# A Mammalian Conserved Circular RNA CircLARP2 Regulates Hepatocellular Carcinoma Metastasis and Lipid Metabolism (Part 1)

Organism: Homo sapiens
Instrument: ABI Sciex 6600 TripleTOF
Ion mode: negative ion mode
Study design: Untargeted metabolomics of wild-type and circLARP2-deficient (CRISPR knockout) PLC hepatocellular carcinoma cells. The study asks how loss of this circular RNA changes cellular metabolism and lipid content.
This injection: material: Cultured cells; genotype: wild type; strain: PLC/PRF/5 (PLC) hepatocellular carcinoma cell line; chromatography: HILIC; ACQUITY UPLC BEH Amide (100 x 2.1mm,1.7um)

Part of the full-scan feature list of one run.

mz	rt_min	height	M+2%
498.287	2.82	4.2e3	-
224.027	2.82	3.2e3	-
135.894	2.82	2.4e3	-
315.089	2.82	2.3e3	-
310.987	2.82	1.7e3	-
543.175	2.82	1.4e3	-
231.027	2.82	1.3e3	-
309.094	2.82	1.3e3	-
332.052	2.82	1.2e3	-
261.088	2.82	1.0e3	-
449.115	2.82	1.0e3	-
134.866	2.82	8.6e2	-
500.109	2.83	2.2e3	-
354.069	2.83	1.7e3	-
346.078	2.83	1.5e3	-
499.103	2.83	1.3e3	-
239.139	2.83	1.1e3	-
451.126	2.83	1.0e3	-
167.119	2.83	8.8e2	-
325.084	2.83	8.4e2	-
163.006	2.85	3.5e3	-
307.106	2.85	3.1e3	-
408.036	2.85	3.0e3	-
197.094	2.85	2.9e3	-
398.288	2.85	2.6e3	-
206.017	2.85	1.9e3	-
328.062	2.85	1.5e3	-
690.565	2.85	1.2e3	-
329.154	2.85	1.1e3	-
507.322	2.85	1.0e3	-
273.128	2.86	3.6e3	-
231.080	2.86	2.6e3	-
407.037	2.86	2.0e3	-
405.046	2.86	1.7e3	-
239.142	2.86	1.7e3	-
328.994	2.86	1.6e3	-
448.045	2.86	1.5e3	-
507.272	2.86	1.3e3	-
413.071	2.86	1.2e3	-
310.095	2.86	1.1e3	-
251.017	2.86	1.0e3	-
265.152	2.86	8.9e2	-
370.063	2.87	2.2e3	-
497.286	2.87	1.2e3	-
474.035	2.87	1.0e3	-
658.419	2.87	8.7e2	-
206.080	2.88	2.5e3	-
422.130	2.88	1.7e3	-
227.200	2.88	1.2e3	-
495.273	2.88	1.0e3	-
763.549	2.88	1.0e3	-
265.147	2.88	9.8e2	-
96.922	2.88	9.8e2	-
383.116	2.88	9.0e2	-
327.137	2.89	4.1e3	-
483.271	2.89	2.7e3	-
258.922	2.89	2.4e3	-
713.553	2.89	2.0e3	-
186.054	2.89	1.1e3	-
323.102	2.89	1.1e3	-
137.034	2.89	1.0e3	-
197.807	2.89	8.6e2	-
198.954	2.90	5.3e3	-
391.069	2.90	1.4e3	-
293.149	2.90	1.1e3	-
265.147	2.90	9.8e2	-
148.041	2.90	9.8e2	-
715.568	2.90	9.6e2	-
745.510	2.90	9.2e2	-
307.112	2.91	6.7e3	-
735.521	2.91	4.5e3	-
335.113	2.91	1.7e3	-
478.299	2.91	1.5e3	-
940.575	2.91	1.5e3	-
795.495	2.91	1.3e3	-
690.552	2.91	1.2e3	-
390.145	2.91	1.2e3	-
797.490	2.91	9.7e2	-
448.037	2.91	9.6e2	-
525.274	2.91	9.6e2	-
333.112	2.91	8.7e2	-
673.530	2.92	5.5e3	-
479.144	2.92	5.0e3	-
723.521	2.92	2.6e3	46
761.586	2.92	2.4e3	-
436.282	2.92	2.2e3	-
478.149	2.92	1.6e3	-
229.134	2.92	1.2e3	-
183.091	2.92	1.1e3	-
857.525	2.92	1.1e3	-
479.150	2.94	5.9e3	-
401.165	2.94	5.7e3	-
337.123	2.94	5.3e3	-
229.065	2.94	3.6e3	-
308.042	2.94	1.2e3	-
142.066	2.94	9.8e2	-
709.502	2.95	4.2e3	-
257.111	2.95	2.6e3	-
317.116	2.95	2.4e3	-
417.124	2.95	1.6e3	-
186.056	2.95	1.5e3	-
248.973	2.95	1.2e3	-
344.015	2.95	9.0e2	-
234.063	2.96	2.4e3	-
312.077	2.96	1.7e3	-
417.129	2.96	1.6e3	-
597.304	2.96	1.5e3	-
390.097	2.96	1.2e3	-
312.083	2.97	1.5e3	-
97.004	2.99	4.4e3	-
140.010	2.99	2.8e3	-
259.107	2.99	1.7e3	-
514.304	3.00	2.2e3	-
259.111	3.00	1.4e3	-
164.057	3.00	1.0e3	-
595.289	3.00	8.7e2	-
516.305	3.00	8.6e2	-
359.075	3.01	6.2e3	-
331.081	3.01	1.2e3	-
559.319	3.01	1.0e3	-
303.137	3.03	3.6e3	-
237.124	3.03	1.8e3	-
894.571	3.03	9.7e2	-
328.120	3.04	6.5e3	-
94.925	3.04	4.2e3	-
371.253	3.04	4.2e3	-
128.893	3.04	2.4e3	-
135.894	3.04	2.1e3	-
92.928	3.05	6.4e3	-
136.891	3.05	6.1e3	-
119.036	3.05	5.3e3	-
552.308	3.05	4.7e3	-
602.299	3.05	2.6e3	51
532.298	3.05	1.8e3	-
209.056	3.05	1.6e3	-
164.838	3.05	1.4e3	-
534.357	3.05	1.2e3	-
284.105	3.05	1.2e3	-
868.560	3.05	1.1e3	-
281.015	3.05	9.7e2	-
464.313	3.06	4.7e3	-
526.292	3.08	2.2e3	-
578.298	3.08	1.2e3	-
450.297	3.08	1.1e3	-
508.339	3.09	5.1e3	-
561.379	3.09	1.5e3	-
229.133	3.09	1.2e3	-
376.133	3.09	1.0e3	-
494.243	3.10	2.2e3	-
551.253	3.10	1.0e3	-
504.308	3.12	2.5e3	-
275.104	3.12	1.7e3	-
99.925	3.13	2.8e3	-
317.118	3.13	1.9e3	-
336.229	3.13	1.5e3	-
157.123	3.13	1.2e3	-
252.055	3.13	1.0e3	-
542.305	3.13	1.0e3	-
294.135	3.15	4.9e3	-
529.289	3.15	1.9e3	-
477.343	3.15	9.1e2	-
211.109	3.15	8.9e2	-
197.093	3.17	6.3e3	-
387.213	3.17	4.0e3	-
582.229	3.17	1.6e3	-
450.259	3.17	1.4e3	-
153.104	3.17	1.3e3	-
315.174	3.17	1.0e3	-
116.930	3.18	1.1e3	-
516.316	3.19	1.2e3	41
250.059	3.20	3.1e3	-
162.839	3.20	2.0e3	-
220.099	3.20	1.6e3	-
332.079	3.20	1.1e3	-
498.264	3.20	9.5e2	-
318.090	3.22	5.1e3	-
907.538	3.22	5.0e3	-
296.098	3.22	4.3e3	-
409.342	3.22	3.4e3	-
385.050	3.22	1.6e3	-
536.248	3.22	1.5e3	-
538.258	3.22	1.2e3	-
476.279	3.22	1.2e3	-
757.501	3.22	1.0e3	-
319.097	3.22	9.7e2	-
410.350	3.22	9.6e2	-
913.579	3.23	6.6e3	53
899.567	3.23	6.0e3	-
367.127	3.23	5.0e3	-
943.512	3.23	4.4e3	-
897.551	3.23	3.6e3	-
908.535	3.23	2.4e3	-
916.603	3.23	1.9e3	-
289.083	3.23	1.5e3	-
942.495	3.23	1.4e3	-
989.525	3.23	1.4e3	-
284.106	3.23	1.1e3	-
472.283	3.23	1.1e3	-
293.065	3.23	1.1e3	-
872.536	3.24	6.4e3	-
